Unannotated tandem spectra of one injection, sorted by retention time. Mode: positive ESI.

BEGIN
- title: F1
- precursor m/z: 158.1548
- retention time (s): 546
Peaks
90.974[0.17]
158.154[1.00]
END

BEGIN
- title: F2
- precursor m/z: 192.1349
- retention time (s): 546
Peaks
105.052[0.11]
105.071[0.43]
122.095[0.27]
192.137[1.00]
END

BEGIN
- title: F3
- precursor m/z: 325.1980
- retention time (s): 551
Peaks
193.074[0.10]
289.099[0.07]
323.178[0.07]
325.201[1.00]
END

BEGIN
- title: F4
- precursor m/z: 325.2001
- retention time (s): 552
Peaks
83.085[0.16]
135.078[0.03]
141.120[0.19]
168.088[0.12]
243.898[0.12]
265.143[0.11]
269.134[0.22]
279.065[0.08]
323.158[0.07]
325.200[1.00]
END

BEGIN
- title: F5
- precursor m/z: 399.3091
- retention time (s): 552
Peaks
185.095[0.12]
255.243[0.11]
257.233[0.12]
399.314[1.00]
END

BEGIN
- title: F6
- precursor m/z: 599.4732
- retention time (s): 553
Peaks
181.092[0.16]
199.139[0.15]
221.223[0.15]
278.178[0.16]
317.215[0.26]
319.220[0.51]
369.355[0.13]
393.360[0.13]
547.464[0.13]
599.467[1.00]
END

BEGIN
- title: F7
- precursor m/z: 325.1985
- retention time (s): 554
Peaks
109.097[0.12]
113.089[0.08]
151.114[0.05]
211.081[0.09]
242.046[0.07]
279.248[0.06]
283.031[0.06]
298.280[0.05]
323.297[0.08]
325.198[1.00]
END

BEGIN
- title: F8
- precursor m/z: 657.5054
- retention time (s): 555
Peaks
112.109[0.03]
135.073[0.03]
174.117[0.04]
221.116[0.04]
327.231[0.03]
341.174[0.03]
375.252[0.05]
376.227[0.03]
655.487[0.13]
657.498[1.00]
END

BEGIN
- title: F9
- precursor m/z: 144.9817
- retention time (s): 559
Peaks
103.951[0.21]
121.965[1.00]
122.972[0.10]
123.968[0.23]
126.082[0.14]
144.979[0.55]
END

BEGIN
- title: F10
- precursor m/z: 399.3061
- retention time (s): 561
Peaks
130.050[0.71]
188.786[0.33]
238.045[0.89]
262.253[0.78]
291.030[0.85]
338.097[1.00]
344.270[0.55]
397.322[0.89]
397.426[0.95]
END

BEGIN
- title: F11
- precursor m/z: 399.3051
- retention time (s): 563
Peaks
135.119[0.63]
161.089[0.51]
199.069[0.48]
270.038[0.67]
299.149[1.00]
303.235[0.15]
352.366[0.51]
397.337[0.79]
END

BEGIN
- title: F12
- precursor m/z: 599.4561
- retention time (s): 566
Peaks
117.094[0.15]
297.233[0.25]
297.274[1.00]
317.198[0.19]
317.222[0.16]
319.182[0.20]
323.296[0.45]
324.306[0.20]
325.292[0.16]
599.457[0.87]
END

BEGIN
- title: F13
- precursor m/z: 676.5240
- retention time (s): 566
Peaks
211.053[0.07]
337.105[0.58]
338.110[0.06]
365.133[1.00]
366.119[0.09]
366.150[0.09]
545.373[0.09]
546.398[0.07]
559.435[0.06]
676.523[0.15]
END

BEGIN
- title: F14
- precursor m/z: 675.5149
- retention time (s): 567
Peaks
322.155[0.10]
337.095[0.53]
339.287[0.12]
365.086[0.19]
365.136[1.00]
518.138[0.10]
545.353[0.11]
545.395[0.11]
673.448[0.11]
673.518[0.12]
END

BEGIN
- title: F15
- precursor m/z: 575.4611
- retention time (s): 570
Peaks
183.130[0.28]
215.182[0.16]
261.108[0.74]
290.286[0.16]
337.056[0.20]
337.109[0.54]
338.105[0.22]
365.120[0.38]
365.143[0.29]
575.467[1.00]
END

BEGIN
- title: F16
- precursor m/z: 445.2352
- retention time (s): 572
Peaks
234.060[0.54]
315.100[0.38]
316.090[0.08]
333.104[0.44]
389.160[0.24]
397.867[0.12]
443.207[0.35]
443.238[0.48]
443.303[0.31]
443.346[1.00]
END

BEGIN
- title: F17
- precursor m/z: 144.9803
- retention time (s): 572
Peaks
85.040[0.13]
103.952[0.07]
121.965[0.73]
128.086[0.11]
144.980[1.00]
END

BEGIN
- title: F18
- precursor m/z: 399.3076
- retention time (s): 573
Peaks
136.080[0.22]
204.063[0.13]
243.128[0.11]
327.145[0.09]
338.090[0.14]
397.293[0.05]
397.356[0.09]
399.308[1.00]
END

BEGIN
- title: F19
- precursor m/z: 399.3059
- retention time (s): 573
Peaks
130.032[0.14]
229.107[0.11]
241.818[0.13]
327.161[0.09]
337.105[0.12]
354.238[0.05]
357.954[0.07]
397.297[0.19]
399.310[1.00]
END

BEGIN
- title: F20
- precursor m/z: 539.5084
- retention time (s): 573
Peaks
167.104[0.22]
199.171[0.23]
200.178[0.23]
247.232[0.24]
257.242[0.23]
265.220[0.30]
265.251[1.00]
266.253[0.20]
324.298[0.21]
537.451[0.20]
END

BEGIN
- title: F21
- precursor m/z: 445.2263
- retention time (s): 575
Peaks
179.072[0.20]
203.146[0.13]
207.108[0.07]
215.179[0.16]
316.112[0.11]
333.115[0.09]
343.159[0.12]
443.263[0.07]
443.330[0.29]
445.228[1.00]
END

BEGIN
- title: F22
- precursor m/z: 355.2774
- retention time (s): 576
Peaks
130.124[0.07]
180.987[0.04]
222.038[0.04]
279.216[0.10]
295.113[0.07]
341.179[0.07]
353.190[0.11]
353.250[0.04]
353.295[0.06]
355.280[1.00]
END

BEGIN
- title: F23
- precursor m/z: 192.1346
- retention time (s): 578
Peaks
105.066[0.14]
111.090[0.14]
122.097[0.24]
139.032[0.05]
181.170[0.06]
192.136[1.00]
END

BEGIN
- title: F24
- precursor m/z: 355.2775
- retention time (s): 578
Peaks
191.093[0.57]
282.129[0.69]
293.175[0.40]
327.049[0.40]
353.290[1.00]
END

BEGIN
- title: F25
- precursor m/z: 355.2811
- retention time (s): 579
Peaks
100.075[0.10]
148.069[0.14]
163.083[0.16]
221.170[0.13]
251.249[0.10]
353.256[0.12]
355.281[1.00]
END

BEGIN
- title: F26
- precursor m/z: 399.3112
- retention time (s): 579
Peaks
97.063[0.19]
153.126[0.16]
226.124[0.19]
253.122[0.11]
287.198[0.11]
299.137[0.15]
338.338[0.13]
352.122[0.12]
355.190[0.15]
399.312[1.00]
END

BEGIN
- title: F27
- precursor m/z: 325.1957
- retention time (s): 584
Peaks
223.136[0.10]
260.887[0.06]
263.158[0.12]
269.094[0.09]
270.124[0.04]
284.094[0.07]
307.075[0.11]
323.259[0.08]
323.295[0.09]
325.197[1.00]
END

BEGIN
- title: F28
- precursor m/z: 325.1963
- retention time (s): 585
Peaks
210.893[0.07]
269.135[0.10]
273.149[0.06]
322.957[0.05]
323.299[0.06]
325.199[1.00]
END

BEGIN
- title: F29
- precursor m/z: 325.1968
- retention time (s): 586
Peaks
179.145[0.06]
215.868[0.07]
263.162[0.07]
265.047[0.05]
269.106[0.05]
284.007[0.05]
284.914[0.08]
307.253[0.05]
323.120[0.04]
325.200[1.00]
END

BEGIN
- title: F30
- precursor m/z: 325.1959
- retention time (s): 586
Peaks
91.057[0.10]
191.077[0.06]
209.157[0.06]
261.901[0.06]
271.114[0.10]
279.904[0.05]
280.917[0.07]
302.923[0.06]
323.290[0.07]
325.197[1.00]
END

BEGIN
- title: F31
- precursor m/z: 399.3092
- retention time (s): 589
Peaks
205.985[0.15]
225.043[0.10]
299.173[0.08]
337.091[0.27]
339.198[0.28]
399.304[1.00]
END

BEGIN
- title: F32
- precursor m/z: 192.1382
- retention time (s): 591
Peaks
94.029[0.38]
122.938[0.05]
123.092[0.29]
192.141[1.00]
END

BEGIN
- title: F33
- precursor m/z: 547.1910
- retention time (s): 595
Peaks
95.089[0.09]
99.076[0.08]
217.084[0.07]
233.074[0.19]
305.146[0.08]
323.155[0.07]
337.053[0.19]
337.103[1.00]
338.121[0.20]
545.383[0.07]
END

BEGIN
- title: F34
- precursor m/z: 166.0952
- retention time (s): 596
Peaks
124.035[1.00]
124.093[0.96]
148.092[0.82]
END

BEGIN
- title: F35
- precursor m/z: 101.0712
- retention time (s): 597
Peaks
101.070[1.00]
101.114[0.05]
101.353[0.05]
END

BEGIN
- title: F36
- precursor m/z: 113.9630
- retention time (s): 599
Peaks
106.941[1.00]
END

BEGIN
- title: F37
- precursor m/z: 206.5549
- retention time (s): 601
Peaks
105.017[0.42]
105.033[1.00]
106.040[0.50]
110.099[0.29]
120.983[0.34]
132.974[0.28]
143.998[0.31]
162.008[0.31]
185.023[0.27]
204.959[0.31]
END

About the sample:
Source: Homo sapiens
Mass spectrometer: maXis
Study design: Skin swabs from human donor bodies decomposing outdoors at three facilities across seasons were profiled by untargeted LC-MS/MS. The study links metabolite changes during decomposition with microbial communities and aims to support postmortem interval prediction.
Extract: 80% methanol
Treatment: decomposition of donor body outdoors
Material: skin swab
Method: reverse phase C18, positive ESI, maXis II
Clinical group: deceased
Study: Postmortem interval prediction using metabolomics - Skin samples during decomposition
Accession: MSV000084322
